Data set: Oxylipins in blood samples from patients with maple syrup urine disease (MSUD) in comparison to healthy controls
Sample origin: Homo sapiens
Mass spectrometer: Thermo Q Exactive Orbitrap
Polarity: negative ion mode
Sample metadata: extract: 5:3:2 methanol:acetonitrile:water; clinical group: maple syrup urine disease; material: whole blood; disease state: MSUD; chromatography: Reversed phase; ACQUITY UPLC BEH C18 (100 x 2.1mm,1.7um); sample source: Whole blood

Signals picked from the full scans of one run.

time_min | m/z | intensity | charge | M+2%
0.63 | 616.980 | 2.9e5 | - | -
0.63 | 300.049 | 5.0e5 | - | -
0.63 | 207.014 | 4.5e5 | - | -
0.63 | 214.048 | 3.8e5 | - | -
0.64 | 462.907 | 4.6e5 | - | -
0.64 | 140.011 | 3.9e5 | - | -
0.65 | 260.851 | 5.6e5 | - | -
0.65 | 404.999 | 5.6e5 | - | -
0.65 | 278.822 | 4.7e5 | - | -
0.65 | 276.825 | 4.7e5 | - | -
0.65 | 156.924 | 4.5e5 | - | -
0.65 | 266.817 | 4.0e5 | - | -
0.65 | 262.848 | 3.8e5 | - | -
0.65 | 442.926 | 3.6e5 | - | -
0.65 | 460.927 | 3.5e5 | - | -
0.65 | 450.878 | 3.4e5 | - | -
0.65 | 282.791 | 3.2e5 | - | -
0.65 | 500.884 | 3.0e5 | - | -
0.65 | 132.945 | 2.9e5 | - | -
0.65 | 516.887 | 2.8e5 | - | -
0.65 | 181.071 | 6.0e5 | - | -
0.65 | 336.781 | 5.9e5 | - | -
0.65 | 334.784 | 5.8e5 | - | -
0.65 | 148.949 | 5.6e5 | - | -
0.65 | 352.755 | 4.7e5 | - | -
0.65 | 161.993 | 4.5e5 | - | -
0.65 | 226.949 | 4.4e5 | - | -
0.65 | 320.807 | 3.1e5 | - | -
0.65 | 318.810 | 2.9e5 | - | -
0.65 | 498.886 | 2.8e5 | - | -
0.65 | 338.778 | 2.7e5 | - | -
0.65 | 284.788 | 2.7e5 | - | -
0.65 | 268.814 | 2.6e5 | - | -
0.65 | 532.861 | 2.5e5 | - | -
0.65 | 230.070 | 2.4e5 | - | -
0.65 | 398.823 | 2.3e5 | - | -
0.65 | 444.952 | 2.3e5 | - | -
0.65 | 244.920 | 2.2e5 | - | -
0.65 | 150.946 | 2.1e5 | - | -
0.66 | 320.765 | 6.0e5 | - | -
0.66 | 113.023 | 5.1e5 | - | -
0.66 | 176.009 | 4.3e5 | - | -
0.66 | 376.726 | 4.0e5 | - | -
0.66 | 350.758 | 3.7e5 | - | -
0.66 | 416.680 | 3.6e5 | - | -
0.66 | 410.713 | 3.5e5 | - | -
0.66 | 468.630 | 3.5e5 | - | -
0.66 | 236.845 | 3.3e5 | - | -
0.66 | 342.746 | 3.3e5 | - | -
0.66 | 254.816 | 3.3e5 | - | -
0.66 | 190.038 | 2.8e5 | - | -
0.66 | 131.001 | 2.7e5 | - | -
0.66 | 284.099 | 2.6e5 | - | -
0.66 | 244.086 | 2.5e5 | - | -
0.66 | 189.043 | 2.4e5 | - | -
0.66 | 432.654 | 2.0e5 | - | -
0.66 | 128.891 | 5.8e5 | - | -
0.66 | 394.697 | 5.3e5 | - | -
0.66 | 189.988 | 4.8e5 | - | -
0.66 | 550.547 | 4.5e5 | - | -
0.66 | 458.643 | 3.9e5 | - | -
0.66 | 460.641 | 3.9e5 | - | -
0.66 | 398.687 | 3.8e5 | - | -
0.66 | 212.059 | 3.6e5 | - | -
0.66 | 195.810 | 3.6e5 | - | -
0.66 | 213.017 | 3.5e5 | - | -
0.66 | 452.656 | 3.4e5 | - | -
0.66 | 380.721 | 3.4e5 | - | -
0.66 | 346.721 | 3.3e5 | - | -
0.66 | 396.694 | 3.3e5 | - | -
0.66 | 246.101 | 2.5e5 | - | -
0.66 | 566.520 | 2.4e5 | - | -
0.66 | 325.125 | 2.4e5 | - | -
0.67 | 404.632 | 5.6e5 | - | -
0.67 | 101.023 | 4.9e5 | - | -
0.67 | 492.588 | 4.7e5 | - | -
0.67 | 548.550 | 4.4e5 | - | -
0.67 | 312.775 | 4.2e5 | - | -
0.67 | 246.785 | 4.2e5 | - | -
0.67 | 552.545 | 3.8e5 | - | -
0.67 | 143.034 | 3.5e5 | - | -
0.67 | 478.565 | 3.5e5 | - | -
0.67 | 386.708 | 3.2e5 | - | -
0.67 | 177.967 | 3.0e5 | - | -
0.67 | 315.893 | 2.8e5 | - | -
0.67 | 684.435 | 2.7e5 | - | -
0.67 | 536.570 | 2.6e5 | - | -
0.67 | 243.919 | 2.6e5 | - | -
0.67 | 231.090 | 2.2e5 | - | -
0.67 | 606.509 | 2.0e5 | - | -
0.67 | 382.714 | 2.0e5 | - | -
0.67 | 402.682 | 5.9e5 | - | -
0.67 | 284.775 | 5.9e5 | - | -
0.67 | 270.791 | 5.7e5 | - | -
0.67 | 416.658 | 5.4e5 | - | -
0.67 | 203.994 | 5.4e5 | - | -
0.67 | 491.898 | 5.3e5 | - | -
0.67 | 378.723 | 5.1e5 | - | -
0.67 | 558.489 | 4.7e5 | - | -
0.67 | 418.655 | 4.6e5 | - | -
0.67 | 704.358 | 4.6e5 | - | -
0.67 | 493.895 | 4.6e5 | - | -
0.67 | 706.355 | 4.2e5 | - | -
0.67 | 618.445 | 4.2e5 | - | -
0.67 | 534.573 | 4.1e5 | - | -
0.67 | 209.066 | 3.9e5 | - | -
0.67 | 670.413 | 3.8e5 | - | -
0.67 | 478.612 | 3.8e5 | - | -
0.67 | 486.554 | 3.7e5 | - | -
0.67 | 764.313 | 3.6e5 | - | -
0.67 | 392.700 | 3.6e5 | - | -
0.67 | 508.569 | 3.4e5 | - | -
0.67 | 532.576 | 3.4e5 | - | -
0.67 | 282.778 | 3.4e5 | - | -
0.67 | 630.425 | 3.4e5 | - | -
0.67 | 298.115 | 3.3e5 | - | -
0.67 | 551.854 | 3.3e5 | - | -
0.67 | 506.572 | 3.2e5 | - | -
0.67 | 472.621 | 3.2e5 | - | -
0.67 | 404.679 | 3.2e5 | - | -
0.67 | 486.643 | 3.2e5 | - | -
0.67 | 549.857 | 3.2e5 | - | -
0.67 | 484.646 | 3.1e5 | - | -
0.67 | 432.640 | 3.1e5 | - | -
0.67 | 700.408 | 3.1e5 | - | -
0.67 | 194.860 | 3.0e5 | - | -
0.67 | 426.687 | 3.0e5 | - | -
0.67 | 746.343 | 2.8e5 | - | -
0.67 | 234.848 | 2.8e5 | - | -
0.67 | 628.428 | 2.8e5 | - | -
0.67 | 317.890 | 2.6e5 | - | -
0.67 | 682.438 | 2.6e5 | - | -
0.67 | 608.506 | 2.5e5 | - | -
0.67 | 205.991 | 2.4e5 | - | -
0.67 | 750.336 | 2.4e5 | - | -
0.67 | 206.001 | 2.1e5 | - | -
0.67 | 610.503 | 2.1e5 | - | -
0.68 | 228.813 | 5.6e5 | - | -
0.68 | 419.963 | 5.4e5 | - | -
0.68 | 462.591 | 5.3e5 | - | -
0.68 | 544.513 | 5.2e5 | - | -
0.68 | 612.453 | 5.0e5 | - | -
0.68 | 338.689 | 4.9e5 | - | -
0.68 | 372.685 | 4.7e5 | - | -
0.68 | 475.924 | 4.6e5 | - | -
0.68 | 470.580 | 4.5e5 | - | -
0.68 | 554.495 | 4.3e5 | - | -
0.68 | 384.711 | 4.3e5 | - | -
0.68 | 596.480 | 4.3e5 | - | -
0.68 | 378.676 | 4.2e5 | - | -
0.68 | 322.715 | 4.1e5 | - | -
0.68 | 602.471 | 4.0e5 | - | -
0.68 | 477.921 | 3.9e5 | - | -
0.68 | 656.435 | 3.9e5 | - | -
0.68 | 490.591 | 3.8e5 | - | -
0.68 | 192.863 | 3.8e5 | - | -
0.68 | 412.622 | 3.7e5 | - | -
0.68 | 528.539 | 3.6e5 | - | -
0.68 | 330.747 | 3.6e5 | - | -
0.68 | 536.524 | 3.3e5 | - | -
0.68 | 396.647 | 3.2e5 | - | -
0.68 | 694.375 | 3.2e5 | - | -
0.68 | 414.661 | 3.1e5 | - | -
0.68 | 412.711 | 3.1e5 | - | -
0.68 | 708.352 | 2.9e5 | - | -
0.68 | 176.889 | 2.9e5 | - | -
0.68 | 421.735 | 2.8e5 | - | -
0.68 | 296.135 | 2.8e5 | - | -
0.68 | 567.828 | 2.8e5 | - | -
0.68 | 766.310 | 2.8e5 | - | -
0.68 | 510.566 | 2.7e5 | - | -
0.68 | 634.420 | 2.7e5 | - | -
0.68 | 762.316 | 2.7e5 | - | -
0.68 | 205.017 | 2.7e5 | - | -
0.68 | 353.857 | 2.6e5 | - | -
0.68 | 678.402 | 2.6e5 | - | -
0.68 | 565.830 | 2.6e5 | - | -
0.68 | 220.991 | 2.5e5 | - | -
0.68 | 494.586 | 2.3e5 | - | -
0.68 | 626.476 | 2.2e5 | - | -
0.68 | 418.677 | 2.2e5 | - | -
0.68 | 279.925 | 2.1e5 | - | -
0.68 | 520.550 | 2.0e5 | - | -
0.68 | 116.070 | 6.0e5 | - | -
0.68 | 676.404 | 5.5e5 | - | -
0.68 | 658.432 | 4.5e5 | - | -
0.68 | 686.387 | 4.4e5 | - | -
0.68 | 188.020 | 3.9e5 | - | -
0.68 | 446.617 | 3.7e5 | - | -
0.68 | 239.077 | 3.5e5 | - | -
0.68 | 114.893 | 3.5e5 | - | -
0.68 | 748.340 | 3.3e5 | - | -
0.68 | 331.867 | 3.1e5 | - | -
0.68 | 632.422 | 3.1e5 | - | -
0.68 | 660.430 | 3.0e5 | - | -
0.68 | 292.927 | 2.8e5 | - | -
0.68 | 654.438 | 2.6e5 | - | -
0.68 | 454.606 | 2.4e5 | - | -
0.69 | 253.093 | 4.9e5 | - | -
0.69 | 312.820 | 4.9e5 | - | -
0.69 | 192.989 | 4.9e5 | - | -
0.69 | 208.963 | 4.8e5 | - | -
0.69 | 384.755 | 4.4e5 | - | -
0.69 | 368.781 | 4.3e5 | - | -
0.69 | 372.775 | 4.1e5 | - | -
0.69 | 403.988 | 3.9e5 | - | -
0.69 | 388.750 | 3.9e5 | - | -
0.69 | 255.996 | 3.6e5 | - | -
0.69 | 444.711 | 3.5e5 | - | -
0.69 | 189.004 | 2.6e5 | - | -
0.69 | 259.932 | 2.6e5 | - | -
0.69 | 168.027 | 2.6e5 | - | -
0.69 | 220.915 | 2.1e5 | - | -
0.69 | 294.924 | 2.0e5 | - | -
0.69 | 600.474 | 5.9e5 | - | -
0.69 | 130.086 | 5.7e5 | - | -
0.69 | 386.752 | 5.2e5 | - | -
0.69 | 310.822 | 4.6e5 | - | -
0.69 | 286.772 | 4.2e5 | - | -
0.69 | 294.848 | 3.7e5 | - | -
0.69 | 296.845 | 3.7e5 | - | -
0.69 | 238.887 | 3.2e5 | - | -
0.69 | 354.804 | 3.0e5 | - | -
0.69 | 584.499 | 2.9e5 | - | -
0.69 | 454.653 | 2.9e5 | - | -
0.69 | 358.708 | 2.8e5 | - | -
0.69 | 154.880 | 2.4e5 | - | -
0.69 | 329.831 | 2.3e5 | - | -
0.69 | 311.958 | 2.1e5 | - | -
0.69 | 526.588 | 1.9e5 | - | -
0.70 | 203.964 | 5.0e5 | - | -
0.70 | 241.960 | 4.9e5 | - | -
0.70 | 205.962 | 4.8e5 | - | -
0.70 | 105.018 | 4.7e5 | - | -
0.70 | 187.990 | 4.7e5 | - | -
0.70 | 226.976 | 3.5e5 | - | -
0.70 | 582.502 | 3.4e5 | - | -
0.70 | 281.036 | 3.3e5 | - | -
0.70 | 236.889 | 3.2e5 | - | -
0.70 | 197.067 | 3.2e5 | - | -
0.70 | 271.873 | 3.1e5 | - | -
0.70 | 322.762 | 2.9e5 | - | -
0.70 | 277.927 | 2.9e5 | - | -
0.70 | 331.828 | 2.8e5 | - | -
0.70 | 231.098 | 2.7e5 | - | -
0.70 | 345.805 | 2.5e5 | - | -
0.70 | 272.992 | 2.3e5 | - | -
0.70 | 662.623 | 2.3e5 | - | -
0.70 | 580.504 | 2.1e5 | - | -
0.70 | 242.951 | 2.0e5 | - | -
0.70 | 382.006 | 2.0e5 | - | -
0.70 | 193.013 | 2.0e5 | - | -
0.70 | 199.936 | 6.1e5 | - | -
0.70 | 320.870 | 6.0e5 | - | -
0.70 | 115.019 | 5.7e5 | - | -
0.70 | 181.038 | 5.6e5 | - | -
0.70 | 305.047 | 5.6e5 | - | -
0.70 | 259.130 | 5.5e5 | - | -
0.70 | 284.894 | 5.5e5 | - | -
0.70 | 240.953 | 4.7e5 | - | -
0.70 | 290.963 | 4.6e5 | - | -
0.70 | 203.103 | 4.3e5 | - | -
0.70 | 347.084 | 4.3e5 | - | -
0.70 | 136.027 | 4.1e5 | - | -
0.70 | 286.925 | 4.0e5 | - | -
0.70 | 347.802 | 3.9e5 | - | -
0.70 | 302.793 | 3.9e5 | - | -
0.70 | 173.092 | 3.9e5 | - | -
0.70 | 434.637 | 3.8e5 | - | -
0.70 | 151.025 | 3.8e5 | - | -
0.70 | 288.922 | 3.7e5 | - | -
0.70 | 181.000 | 3.7e5 | - | -
0.70 | 183.962 | 3.6e5 | - | -
0.70 | 305.064 | 3.3e5 | - | -
0.70 | 405.761 | 3.1e5 | - | -
0.70 | 646.649 | 3.0e5 | - | -
0.70 | 221.975 | 2.8e5 | - | -
0.70 | 183.035 | 2.7e5 | - | -
0.70 | 420.145 | 2.7e5 | - | -
0.70 | 166.038 | 2.6e5 | - | -
0.70 | 213.026 | 2.6e5 | - | -
0.70 | 644.653 | 2.5e5 | - | -
0.70 | 362.749 | 2.5e5 | - | -
0.70 | 389.787 | 2.4e5 | - | -
0.70 | 327.932 | 2.4e5 | - | -
0.70 | 403.764 | 2.3e5 | - | -
0.70 | 407.758 | 2.3e5 | - | -
0.70 | 360.705 | 2.3e5 | - | -
0.70 | 184.001 | 1.8e5 | - | -
0.71 | 277.051 | 6.0e5 | - | -
0.71 | 164.011 | 4.9e5 | - | -
0.71 | 379.083 | 4.6e5 | - | -
0.71 | 247.039 | 4.6e5 | - | -
0.71 | 125.000 | 4.4e5 | - | -
0.71 | 160.060 | 3.9e5 | - | -
0.71 | 539.138 | 3.1e5 | - | -
0.71 | 273.870 | 2.9e5 | - | -
0.71 | 302.052 | 2.6e5 | - | -
0.71 | 210.065 | 2.1e5 | - | -
0.71 | 419.738 | 2.0e5 | - | -
0.71 | 289.069 | 2.0e5 | - | -
0.71 | 362.898 | 5.3e5 | - | -
0.71 | 288.120 | 3.7e5 | - | -
0.71 | 429.058 | 3.3e5 | - | -
0.71 | 507.082 | 3.0e5 | - | -
0.71 | 366.892 | 2.8e5 | - | -
0.71 | 348.087 | 2.0e5 | - | -
0.72 | 367.105 | 5.4e5 | - | -
0.72 | 312.094 | 4.0e5 | - | -
0.72 | 380.009 | 4.0e5 | - | -
0.72 | 326.110 | 3.7e5 | - | -
0.72 | 219.045 | 3.5e5 | - | -
0.72 | 633.127 | 3.3e5 | - | -
0.72 | 395.096 | 3.1e5 | - | -
0.72 | 671.083 | 2.8e5 | - | -
0.72 | 214.048 | 2.2e5 | - | -
0.72 | 321.064 | 1.8e5 | - | -
0.72 | 517.110 | 1.8e5 | - | -
0.73 | 419.988 | 5.1e5 | - | -
0.73 | 318.077 | 4.8e5 | - | -
0.73 | 300.059 | 2.6e5 | - | -
0.73 | 174.860 | 2.5e5 | - | -
0.73 | 301.043 | 1.8e5 | - | -
0.73 | 493.921 | 1.7e5 | - | -
0.73 | 126.935 | 1.6e5 | - | -
0.73 | 160.841 | 5.6e5 | - | -
0.73 | 349.005 | 4.6e5 | - | -
0.73 | 117.927 | 4.3e5 | - | -
0.73 | 687.057 | 4.1e5 | - | -
0.73 | 494.906 | 3.6e5 | - | -
0.73 | 236.077 | 2.6e5 | - | -
0.73 | 230.858 | 2.3e5 | - | -
0.73 | 143.010 | 2.1e5 | - | -
0.73 | 363.079 | 2.1e5 | - | -
0.73 | 460.926 | 1.8e5 | - | -
0.73 | 288.084 | 1.7e5 | - | -
0.74 | 304.791 | 3.9e5 | - | -
0.74 | 178.858 | 2.5e5 | - | -
0.74 | 527.103 | 2.1e5 | - | -
0.74 | 212.849 | 2.0e5 | - | -
0.74 | 206.850 | 1.2e5 | - | -
0.74 | 162.838 | 5.3e5 | - | -
0.74 | 177.859 | 2.9e5 | - | -
0.74 | 496.903 | 2.5e5 | - | -
0.74 | 404.015 | 2.3e5 | - | -
0.74 | 332.955 | 2.3e5 | - | -
0.74 | 259.940 | 2.2e5 | - | -
0.74 | 316.856 | 1.9e5 | - | -
0.74 | 472.055 | 1.9e5 | - | -
0.74 | 532.861 | 1.8e5 | - | -
0.74 | 421.987 | 1.8e5 | - | -
0.74 | 150.022 | 1.7e5 | - | -
0.74 | 179.859 | 1.5e5 | - | -
0.74 | 349.055 | 1.5e5 | - | -
0.74 | 209.849 | 1.5e5 | - | -
0.74 | 210.848 | 1.4e5 | - | -
0.74 | 286.970 | 1.4e5 | - | -
0.74 | 178.098 | 1.3e5 | - | -
0.75 | 244.835 | 5.9e5 | - | -
0.75 | 180.859 | 3.6e5 | - | -
0.75 | 119.898 | 2.6e5 | - | -
0.75 | 570.835 | 1.7e5 | - | -
0.75 | 176.858 | 1.7e5 | - | -
0.75 | 404.969 | 1.7e5 | - | -
0.75 | 189.077 | 1.4e5 | - | -
0.75 | 554.862 | 1.2e5 | - | -
0.75 | 386.997 | 1.1e5 | - | -
0.75 | 246.832 | 4.5e5 | - | -
0.75 | 110.984 | 3.1e5 | - | -
0.75 | 230.015 | 3.1e5 | - | -
0.75 | 319.044 | 2.4e5 | - | -
0.75 | 419.924 | 2.2e5 | - | -
0.75 | 172.027 | 2.2e5 | - | -
0.75 | 491.860 | 2.0e5 | - | -
0.75 | 140.045 | 1.7e5 | - | -
0.75 | 318.853 | 1.6e5 | - | -
0.75 | 385.999 | 1.4e5 | - | -
0.75 | 171.066 | 1.4e5 | - | -
0.75 | 478.931 | 1.4e5 | - | -
0.76 | 422.970 | 5.1e5 | - | -
0.76 | 146.866 | 4.0e5 | - | -
0.76 | 151.889 | 2.5e5 | - | -
0.76 | 247.093 | 2.4e5 | - | -
0.76 | 153.867 | 2.4e5 | - | -
0.76 | 366.995 | 1.9e5 | - | -
0.76 | 406.995 | 1.7e5 | - | -
0.76 | 304.942 | 1.6e5 | - | -
0.76 | 138.979 | 1.6e5 | - | -
0.76 | 421.975 | 1.4e5 | - | -
0.76 | 382.765 | 1.2e5 | - | -
0.76 | 134.942 | 6.0e5 | - | -
0.76 | 150.066 | 5.6e5 | - | -
0.76 | 289.033 | 2.7e5 | - | -
0.76 | 244.920 | 2.3e5 | - | -
0.76 | 166.883 | 2.0e5 | - | -
0.76 | 166.061 | 2.0e5 | - | -
0.76 | 203.059 | 1.7e5 | - | -
0.76 | 114.933 | 1.6e5 | - | -
0.76 | 180.077 | 1.6e5 | - | -
0.76 | 131.000 | 1.4e5 | - | -
